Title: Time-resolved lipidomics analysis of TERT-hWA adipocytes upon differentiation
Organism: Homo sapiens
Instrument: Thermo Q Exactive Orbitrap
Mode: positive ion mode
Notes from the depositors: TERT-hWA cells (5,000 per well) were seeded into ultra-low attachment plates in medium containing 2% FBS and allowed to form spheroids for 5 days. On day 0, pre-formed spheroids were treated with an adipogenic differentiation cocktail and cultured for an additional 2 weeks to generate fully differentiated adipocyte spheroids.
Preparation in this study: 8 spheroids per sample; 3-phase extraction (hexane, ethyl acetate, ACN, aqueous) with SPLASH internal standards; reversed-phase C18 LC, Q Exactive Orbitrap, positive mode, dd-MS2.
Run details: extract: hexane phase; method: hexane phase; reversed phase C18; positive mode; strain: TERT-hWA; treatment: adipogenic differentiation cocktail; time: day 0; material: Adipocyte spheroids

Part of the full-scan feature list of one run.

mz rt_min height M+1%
283.176 30.12 6.3e4 -
371.885 30.12 5.8e4 -
257.100 30.16 9.0e4 -
585.477 30.16 5.4e4 -
323.183 30.16 4.7e4 -
398.888 30.20 1.9e5 -
267.121 30.20 1.9e5 -
541.451 30.20 9.2e4 -
538.800 30.20 6.0e4 -
310.200 30.20 6.0e4 -
334.295 30.20 5.9e4 -
329.211 30.20 5.4e4 -
615.488 30.25 9.0e4 -
626.212 30.25 5.2e4 -
252.051 30.29 7.3e4 -
493.895 30.29 6.1e4 -
316.212 30.29 5.6e4 -
586.453 30.29 5.1e4 -
330.191 30.29 4.5e4 -
455.314 30.34 6.5e4 -
288.217 30.34 6.5e4 -
644.495 30.38 1.1e5 -
283.190 30.38 8.5e4 -
425.907 30.38 7.1e4 -
319.285 30.43 6.4e4 -
290.196 30.43 6.2e4 -
344.207 30.43 5.2e4 -
688.521 30.43 4.9e4 -
465.378 30.47 8.6e4 -
555.177 30.47 6.1e4 -
483.409 30.51 1.8e5 -
351.178 30.51 7.9e4 -
291.157 30.51 5.7e4 -
274.189 30.56 8.4e4 -
400.249 30.56 6.0e4 -
272.259 30.56 5.4e4 -
281.211 30.56 4.8e4 -
330.264 30.60 5.6e4 -
439.872 30.60 5.2e4 -
301.901 30.65 1.1e5 -
323.182 30.65 5.0e4 -
439.383 30.69 1.7e5 -
253.142 30.69 1.3e5 -
300.217 30.69 5.0e4 -
306.944 30.74 1.2e5 -
308.941 30.74 1.2e5 -
672.526 30.74 6.2e4 -
563.822 30.74 5.6e4 -
389.113 30.74 5.2e4 -
538.164 30.78 7.7e4 -
626.212 30.78 6.8e4 -
441.211 30.78 6.7e4 -
276.145 30.78 5.7e4 -
311.147 30.82 2.0e5 -
305.252 30.82 1.2e5 -
462.147 30.82 7.1e4 -
309.284 30.82 6.5e4 -
659.514 30.82 5.6e4 -
468.873 30.82 5.5e4 -
555.466 30.87 6.7e4 -
274.171 30.87 5.6e4 -
363.311 30.87 5.5e4 -
288.217 30.87 5.2e4 -
442.215 30.87 5.1e4 -
273.139 30.91 6.5e4 -
355.173 30.91 6.4e4 -
269.075 30.91 6.4e4 -
322.296 30.91 5.9e4 -
384.347 30.91 4.9e4 -
378.321 30.91 4.5e4 -
331.223 30.96 1.0e5 -
257.175 30.96 8.0e4 -
585.450 30.96 7.8e4 -
353.194 30.96 6.9e4 -
326.254 30.96 6.3e4 -
688.522 30.96 5.3e4 -
329.231 30.96 5.1e4 -
368.293 31.00 9.1e4 -
553.199 31.04 7.8e4 -
381.341 31.04 7.1e4 -
628.194 31.04 6.0e4 -
410.940 31.04 5.2e4 -
545.894 31.04 5.2e4 -
409.918 31.09 7.2e4 -
538.146 31.09 6.9e4 -
332.999 31.13 1.1e5 -
381.189 31.13 9.9e4 -
260.186 31.18 1.5e5 -
348.202 31.18 7.0e4 -
279.180 31.18 6.5e4 -
400.885 31.18 6.0e4 -
276.217 31.18 5.9e4 -
272.259 31.18 5.4e4 -
344.228 31.22 1.3e5 -
290.277 31.22 5.4e4 -
304.212 31.22 5.2e4 -
374.063 31.22 5.1e4 -
555.177 31.27 6.4e4 -
300.114 31.27 6.0e4 -
777.813 31.27 5.9e4 -
585.477 31.27 5.7e4 -
281.100 31.27 5.5e4 -
346.032 31.27 5.3e4 -
303.290 31.31 9.3e4 -
367.210 31.31 6.3e4 -
524.396 31.31 5.9e4 -
272.223 31.31 5.7e4 -
638.657 31.31 5.3e4 -
325.163 31.35 1.4e5 -
429.262 31.35 1.4e5 -
283.152 31.35 1.4e5 -
469.394 31.35 1.0e5 -
334.295 31.35 7.0e4 -
665.461 31.35 6.7e4 -
524.835 31.35 6.0e4 -
562.521 31.35 5.8e4 -
601.472 31.35 5.4e4 -
374.217 31.35 5.3e4 -
385.184 31.40 1.2e5 -
602.851 31.40 1.0e5 -
317.136 31.40 8.7e4 -
281.211 31.40 6.6e4 -
298.246 31.40 6.5e4 -
498.401 31.40 6.3e4 -
787.843 31.40 5.4e4 -
341.267 31.40 4.8e4 -
251.126 31.44 1.3e5 -
297.131 31.44 1.2e5 -
302.197 31.44 1.1e5 -
338.232 31.44 8.0e4 -
310.201 31.44 6.2e4 -
353.230 31.44 5.6e4 -
341.158 31.49 1.9e5 -
325.200 31.49 8.8e4 -
425.215 31.53 1.9e5 -
387.136 31.53 5.5e4 -
416.374 31.53 5.4e4 -
328.248 31.53 4.8e4 -
281.174 31.58 1.7e5 -
641.838 31.58 1.1e5 -
293.136 31.58 8.8e4 -
470.812 31.58 6.3e4 -
456.847 31.58 5.4e4 -
554.177 31.62 1.2e5 -
391.108 31.62 1.2e5 -
283.226 31.62 8.2e4 -
321.241 31.62 7.7e4 -
279.121 31.62 6.7e4 -
573.851 31.66 1.2e5 -
281.136 31.66 9.4e4 -
555.467 31.66 6.0e4 -
290.953 31.66 5.2e4 -
301.988 31.66 4.9e4 -
371.101 31.71 5.8e4 -
357.204 31.71 5.4e4 -
360.238 31.71 5.3e4 -
391.311 31.71 5.2e4 -
493.445 31.71 5.1e4 -
412.854 31.75 1.8e5 -
313.163 31.75 1.7e5 -
456.230 31.80 6.3e4 -
288.217 31.80 5.7e4 -
670.838 31.84 8.2e4 -
560.424 31.84 5.3e4 -
330.264 31.84 4.9e4 -
357.919 31.89 5.7e4 -
363.311 31.89 5.1e4 -
369.888 31.93 1.7e5 -
283.176 31.93 7.0e4 -
538.801 31.93 6.4e4 -
286.165 31.93 6.0e4 -
410.940 31.93 5.7e4 -
287.148 31.93 5.4e4 -
372.066 31.93 5.3e4 -
367.173 31.97 9.8e4 -
388.255 31.97 7.5e4 -
626.213 31.97 7.0e4 -
352.234 31.97 5.8e4 -
697.852 31.97 5.7e4 -
555.466 31.97 5.4e4 -
291.157 31.97 5.2e4 -
269.248 32.02 1.8e5 -
349.060 32.02 1.5e5 -
293.173 32.02 1.3e5 -
309.131 32.02 1.2e5 -
309.284 32.02 5.9e4 -
311.295 32.02 5.8e4 -
507.860 32.02 4.7e4 -
614.485 32.06 2.3e5 -
272.150 32.06 1.6e5 -
616.817 32.06 9.9e4 -
481.285 32.06 7.3e4 -
337.163 32.06 7.0e4 -
832.242 32.06 6.0e4 -
301.988 32.06 5.6e4 -
628.194 32.06 5.5e4 -
536.803 32.11 6.5e4 -
316.212 32.11 5.5e4 -
271.116 32.15 2.2e5 -
323.147 32.15 1.3e5 -
